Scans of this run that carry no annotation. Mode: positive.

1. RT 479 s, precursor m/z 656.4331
99.0857(3);103.0804(3);117.0952(6);131.0749(8);157.1278(2);175.1371(3);233.1814(3);361.1873(2);477.2672(2);620.4120(6);
620.9143(5);621.4108(3);627.4204(2);656.4243(100)

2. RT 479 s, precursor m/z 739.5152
86.1019(10);116.0753(7);117.0948(6);120.0849(9);157.1261(3);175.1378(7);233.1719(7);263.1430(14);346.2751(3);459.3614(15);
460.3659(6);477.3705(3);737.4874(100);737.9895(87)

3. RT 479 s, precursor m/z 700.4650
103.0451(24);117.0954(87);131.0758(28);133.0900(31);157.1127(26);157.1275(40);175.1373(100);186.1280(30);233.1781(42);447.2910(24);
449.2369(35);507.2778(28);565.3267(32);623.3630(29)

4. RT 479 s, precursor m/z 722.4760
115.0810(24);117.0966(89);133.0921(27);157.1081(41);175.1375(100);186.1257(34);233.1808(39);313.2031(28);377.1756(25);389.2598(25);
493.2620(39);551.3072(33);609.3424(27);667.3885(38)

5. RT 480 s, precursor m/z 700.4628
99.0864(23);103.0443(26);117.0963(100);157.1096(22);157.1261(23);175.1380(60);186.1279(26);233.1804(29);333.1565(27);389.2536(23);
447.2924(21);507.2784(28);671.4458(23);681.4011(36)

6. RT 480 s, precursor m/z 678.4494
103.0449(39);117.0966(100);157.1088(34);157.1275(35);175.1374(100);186.1284(36);233.1783(46);313.2039(39);405.2129(42);463.2574(34);
521.2946(33);579.3333(42);637.3799(35);649.4350(33)

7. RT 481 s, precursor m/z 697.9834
117.0958(67);157.1071(20);157.1266(23);175.1366(60);233.1757(30);313.1999(21);389.2504(19);449.2351(19);507.2806(29);565.3215(19);
681.4089(22);694.4619(100);694.9647(51);695.4722(24)

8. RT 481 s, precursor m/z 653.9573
108.0924(34);115.0807(32);117.0951(97);157.1270(40);175.1377(100);186.1293(26);233.1801(56);361.1876(43);389.2559(33);419.2252(27);
477.2700(28);593.3541(41);627.4240(31);651.4056(37)

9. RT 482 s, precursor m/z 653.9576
99.0859(19);103.0439(32);117.0960(100);157.1264(20);175.1359(53);186.1272(18);233.1781(26);313.2014(20);331.2154(17);419.2276(25);
477.2667(23);535.3115(22);593.3506(21);627.4225(21)

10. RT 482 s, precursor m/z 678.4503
103.0438(39);117.0958(100);157.1071(35);157.1269(32);175.1385(67);186.1277(39);233.1784(42);389.2516(32);405.2109(30);463.2586(32);
521.2878(31);579.3364(26);637.3737(44);649.4303(34)

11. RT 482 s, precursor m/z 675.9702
99.0858(29);103.0440(41);108.0924(24);115.0793(25);117.0950(100);118.0985(25);175.1371(85);186.1288(34);233.1796(39);389.2535(22);
579.3386(26);637.3807(25);672.4456(66);672.9498(26)

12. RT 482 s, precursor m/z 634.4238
87.0501(39);103.0435(56);117.0963(100);157.1270(41);175.1369(91);233.1736(27);313.1999(26);375.2003(53);433.2426(58);447.2927(29);
549.3239(33);598.4023(38);605.4032(32);607.3699(41)

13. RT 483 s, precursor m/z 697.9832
103.0447(14);117.0965(40);131.0723(21);157.1280(13);158.0806(11);175.1379(34);186.1318(14);449.2386(10);671.4502(11);681.4005(11);
693.9578(21);694.4660(100);694.9648(56);695.4645(24)

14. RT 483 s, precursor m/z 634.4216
87.0506(47);99.0862(59);103.0437(57);117.0968(100);157.1275(38);175.1362(76);233.1774(45);313.2014(45);375.2054(47);433.2449(73);
491.2871(52);549.3262(56);605.4102(65);607.3712(52)

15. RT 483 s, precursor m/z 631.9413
99.0860(39);103.0437(58);117.0958(100);157.1250(29);175.1378(90);233.1765(35);313.2005(31);375.2032(59);433.2397(38);491.2833(45);
549.3245(30);605.4050(55);605.9124(39);607.3743(42)

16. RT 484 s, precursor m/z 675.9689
103.0440(24);115.0795(19);117.0956(54);157.1297(25);175.1366(45);186.1299(20);191.0950(26);347.1694(22);405.2149(22);521.2960(26);
637.3773(20);671.9528(26);672.4473(100);672.9474(50)

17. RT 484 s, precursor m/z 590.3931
117.0953(4);131.0749(8);175.1367(4);389.2574(2);403.2318(3);411.3678(3);447.2948(2);461.2757(2);554.3752(43);554.8742(26);
555.3762(8);555.8712(2);587.4095(2);590.3850(100)

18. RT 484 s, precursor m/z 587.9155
103.0808(6);117.0961(18);131.0748(26);175.1363(13);313.2032(7);389.2562(13);403.2318(6);411.3599(7);447.2969(9);461.2732(6);
519.3182(8);554.3740(100);554.8738(51);555.3788(11)

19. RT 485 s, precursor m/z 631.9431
99.0863(66);103.0444(62);108.0909(42);117.0960(97);175.1377(100);233.1797(60);313.2010(48);375.2030(54);433.2393(57);491.2868(55);
549.3262(54);605.4100(80);607.3667(47);628.4236(49)

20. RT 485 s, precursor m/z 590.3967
117.0956(19);131.0755(37);175.1373(7);327.1787(6);371.2463(8);385.2230(7);389.2510(8);411.3606(12);447.2944(9);505.3372(8);
554.3723(100);554.8753(62);555.3730(15);555.8719(7)

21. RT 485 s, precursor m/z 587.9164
99.0851(6);117.0954(20);131.0750(36);175.1372(17);233.1741(7);313.2000(6);343.1727(6);389.2492(13);403.2388(7);411.3657(10);
554.3752(100);554.8765(59);555.3810(22);555.8759(8)

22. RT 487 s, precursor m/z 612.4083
81.0380(32);117.0612(46);117.0967(100);131.0759(49);175.1362(61);233.1801(46);279.2379(45);331.1784(38);389.2162(59);447.2560(56);
505.2919(31);563.3416(40);583.3986(89);583.8930(51)

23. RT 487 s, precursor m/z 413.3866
123.1246(5);149.1011(100);150.1069(13);151.0797(26);175.1156(9);189.1330(30);191.1119(11);205.1261(10)

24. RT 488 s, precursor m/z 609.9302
117.0601(28);117.0960(100);157.1276(33);175.1354(44);186.1287(27);233.1778(39);313.1986(32);331.1792(26);389.2187(33);447.2584(31);
505.3009(33);563.3491(32);583.3965(43);583.8909(24)

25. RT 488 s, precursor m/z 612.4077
99.0849(26);117.0598(28);117.0956(100);131.0756(27);157.1271(33);175.1374(63);233.1775(31);389.2171(50);389.2498(41);447.2583(65);
447.2955(32);505.2964(29);583.3966(100);583.8965(70)

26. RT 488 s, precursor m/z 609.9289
117.0589(59);117.0943(100);175.0994(54);175.1371(85);186.1267(51);233.1791(50);331.2144(33);371.2442(39);389.2178(46);447.2632(65);
505.3008(53);563.3392(41);583.3903(77);583.8966(89)

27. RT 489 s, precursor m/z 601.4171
99.0858(13);117.0587(16);117.0950(41);175.1376(15);319.1956(20);325.2144(21);337.2066(100);338.2119(16);355.2195(17);389.2163(16);
447.2587(35);505.2967(17);563.3433(19);598.3782(18)

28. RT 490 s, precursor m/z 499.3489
481.3349(2);482.3294(1);483.3414(2);484.3552(1);496.3419(1);497.2714(2);497.3622(7);499.3417(100)

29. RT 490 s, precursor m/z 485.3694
321.2796(100);322.2826(18);441.1441(4);482.3684(25);483.2660(4);483.3840(65)

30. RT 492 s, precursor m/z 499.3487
337.2133(19);481.3319(40);482.3466(14);483.3398(19);497.2833(31);497.3245(69);497.3601(100)

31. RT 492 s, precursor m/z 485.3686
321.2792(16);322.2841(2);331.2634(2);399.3243(3);482.3279(2);482.3709(9);483.3826(100);485.3626(41)

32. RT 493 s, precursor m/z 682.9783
99.0866(26);103.0438(31);117.0959(100);157.1069(31);157.1276(31);175.1378(87);233.1776(38);331.2135(23);361.1833(27);419.2278(26);
535.3102(28);593.3518(29);651.3909(27);679.4614(23)

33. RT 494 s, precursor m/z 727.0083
87.0493(11);99.0866(16);115.0806(16);117.0957(49);131.0754(12);157.1262(16);175.1371(41);186.1297(14);233.1777(11);313.2025(11);
722.9828(23);723.4882(100);723.9870(50);724.4879(19)

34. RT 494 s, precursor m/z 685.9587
103.0452(39);117.0956(100);157.1081(51);175.1372(89);186.1281(55);233.1780(49);361.1875(39);389.2567(51);419.2266(46);477.2690(53);
535.3109(47);593.3500(46);651.3943(59);656.4437(32)

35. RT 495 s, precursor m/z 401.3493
97.0703(64);109.0699(100);109.1057(10);121.1061(12);123.0856(26);149.1377(12);161.1375(12);177.1315(13);271.2076(10);299.2412(23);
365.3221(10);383.3324(31);384.3372(10);401.3446(54)

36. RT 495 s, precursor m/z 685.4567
103.0440(45);115.0807(41);117.0951(100);157.1269(41);175.1380(93);233.1783(45);255.1614(42);313.2049(40);361.1850(42);447.2933(42);
477.2742(60);535.3092(51);593.3550(63);651.3906(57)

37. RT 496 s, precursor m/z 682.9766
87.0488(29);115.0799(26);117.0957(100);175.1377(73);233.1775(35);331.2140(26);361.1893(40);389.2541(31);477.2750(34);535.3036(27);
593.3507(30);651.3899(29);679.4572(50);679.9540(35)

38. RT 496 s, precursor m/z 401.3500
95.0907(9);97.0701(65);109.0698(100);110.0731(8);121.1061(9);123.0854(16);133.1059(8);135.1216(9);147.1213(10);149.1369(9);
161.1372(8);177.1312(9);299.2399(13);383.3331(25)

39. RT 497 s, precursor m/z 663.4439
99.0868(43);103.0445(60);117.0956(98);157.1089(58);157.1259(40);175.1382(100);375.2004(63);389.2547(58);433.2456(44);447.2978(51);
491.2854(47);549.3241(66);607.3672(53);634.4237(40)

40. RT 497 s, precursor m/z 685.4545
103.0452(4);117.0971(6);131.0747(3);157.1116(3);175.1385(4);389.2544(3);419.2205(3);447.2958(4);477.2722(3);535.3090(4);
593.3544(3);651.3932(2);656.4521(2);685.4455(100)

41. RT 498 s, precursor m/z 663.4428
99.0861(29);117.0966(100);175.1369(46);186.1276(27);233.1781(31);313.1999(25);375.2037(41);389.2562(37);433.2426(40);491.2825(24);
549.3225(35);607.3711(27);660.4375(28);661.4656(32)

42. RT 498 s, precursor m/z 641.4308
99.0865(43);117.0953(100);175.1386(67);186.1285(37);233.1784(67);389.2256(36);447.2589(45);505.3070(41);563.3387(55);581.3851(42);
581.7192(51);612.4055(51);612.9172(47);621.3860(34)

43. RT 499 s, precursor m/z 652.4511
87.0513(37);99.0852(55);103.0439(46);115.0814(41);117.0968(85);157.1261(42);175.1389(100);233.1793(45);375.1972(31);433.2444(49);
607.3696(55);648.9133(53);649.4065(92);649.9086(55)

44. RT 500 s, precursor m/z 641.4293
117.0603(37);117.0959(100);175.1375(68);186.1266(35);233.1807(26);389.2186(43);389.2508(62);447.2585(50);448.2610(27);505.3029(47);
563.3439(41);612.4166(91);612.9139(48);621.3871(27)

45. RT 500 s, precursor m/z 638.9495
117.0596(24);117.0955(100);157.1085(34);157.1281(33);175.1366(71);233.1776(45);389.2517(33);447.2625(33);505.2993(31);563.3444(28);
612.4120(53);612.9217(32);621.3820(25);635.4315(27)

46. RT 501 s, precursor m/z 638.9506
117.0589(37);117.0962(100);175.1366(77);233.1799(55);313.2019(32);389.2515(47);447.2878(34);505.2987(43);563.3391(36);581.2449(63);
612.4171(69);612.9198(32);621.3832(37);635.4243(57)

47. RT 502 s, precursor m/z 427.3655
135.0866(7);137.1031(6);149.1001(22);163.1168(10);165.0955(100);166.0979(12);173.1371(6);175.1133(6);177.0956(17);191.1124(17);
203.1104(11);205.1261(24);219.1404(9);231.1447(6)

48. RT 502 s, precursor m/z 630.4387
117.0592(87);117.0979(56);133.0885(35);157.1280(36);175.1009(42);175.1368(78);177.1172(36);389.2159(50);447.2579(84);448.2617(39);
505.2959(68);563.3433(100);621.3839(59);627.4050(58)

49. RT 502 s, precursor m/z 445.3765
109.0692(8);119.0887(7);149.1004(9);159.1234(7);163.1166(8);165.0957(100);166.1001(17);189.1345(6);191.1109(7);203.1108(13);
205.1284(24);221.0447(13);231.1407(6);427.3573(9)

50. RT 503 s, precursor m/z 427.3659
109.1096(6);137.1002(7);149.1010(13);149.1363(5);163.1161(11);165.0953(100);166.0975(7);177.0954(14);189.0936(7);191.1079(6);
203.1103(11);205.1263(11);219.1430(7);231.1409(4)

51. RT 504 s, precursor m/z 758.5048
99.0858(45);117.0957(100);157.1083(46);157.1263(35);158.0793(32);175.1367(82);186.1287(63);233.1784(59);389.2512(57);391.1965(31);
447.2973(33);623.3618(44);681.4027(37);739.4430(34)

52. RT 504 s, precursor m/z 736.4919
99.0856(29);103.0438(32);117.0964(100);157.1095(43);157.1258(30);175.1380(81);186.1282(33);233.1775(41);331.2119(31);389.2542(41);
405.2107(30);447.2926(42);637.3820(33);695.4202(40)

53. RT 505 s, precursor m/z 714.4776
103.0441(38);117.0961(100);157.1089(39);157.1257(36);175.1363(89);186.1275(56);233.1787(50);389.2533(59);419.2315(41);477.2693(35);
535.3118(37);593.3523(39);651.3934(61);709.4316(53)

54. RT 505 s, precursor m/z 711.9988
99.0855(31);115.0800(32);117.0963(100);157.1082(39);157.1260(31);175.1374(83);186.1281(50);233.1774(51);361.1861(47);389.2538(53);
419.2261(37);535.3061(38);593.3496(40);709.4384(34)

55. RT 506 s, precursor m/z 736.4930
87.0498(39);99.0864(33);117.0955(100);157.1080(30);157.1283(38);175.1372(85);186.1283(31);233.1765(33);347.1682(29);389.2536(49);
447.2981(33);505.3362(39);637.3813(40);695.4228(36)

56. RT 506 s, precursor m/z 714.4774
103.0443(34);117.0961(100);157.1080(38);175.1375(62);186.1297(40);233.1788(35);389.2542(38);419.2280(45);447.2937(41);477.2688(50);
535.3109(46);593.3531(36);651.4009(33);709.4384(32)

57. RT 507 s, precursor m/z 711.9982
103.0441(31);117.0957(100);157.1267(33);175.1372(81);186.1284(26);205.1109(24);233.1787(54);389.2517(27);419.2267(41);447.2901(27);
593.3495(28);651.3957(25);708.4766(28);709.4402(44)

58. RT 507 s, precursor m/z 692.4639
99.0854(43);103.0447(33);117.0956(100);157.1263(39);175.1372(72);186.1306(43);233.1768(40);375.2031(34);389.2526(51);433.2425(46);
491.2828(44);549.3276(33);607.3613(47);665.4055(54)

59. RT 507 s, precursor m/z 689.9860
99.0853(28);103.0441(36);115.0806(28);117.0966(100);175.1377(85);186.1268(31);233.1789(35);375.2038(32);433.2405(34);447.2958(35);
491.2817(33);549.3240(42);607.3651(31);665.4050(30)

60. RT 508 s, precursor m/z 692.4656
103.0437(35);115.0802(28);117.0960(100);157.1090(27);175.1370(79);233.1792(30);313.2007(32);389.2522(46);433.2429(52);447.2971(34);
491.2833(41);549.3262(38);607.3689(44);665.4066(43)

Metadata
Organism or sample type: Mus musculus
Mass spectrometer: impact
Study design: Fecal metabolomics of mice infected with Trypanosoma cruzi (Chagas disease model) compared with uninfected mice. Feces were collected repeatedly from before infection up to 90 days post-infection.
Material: feces
Method: LC-MS C18 positive ESI, maXis Impact
Health: healthy
Treatment: uninfected control
Infection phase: post
Time: day 28 post-infection
Latitude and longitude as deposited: 32.84 N, 117.26 W
Extract: 50% methanol
Tags: Chagas, fecal, Trypanosoma cruzi
Accession: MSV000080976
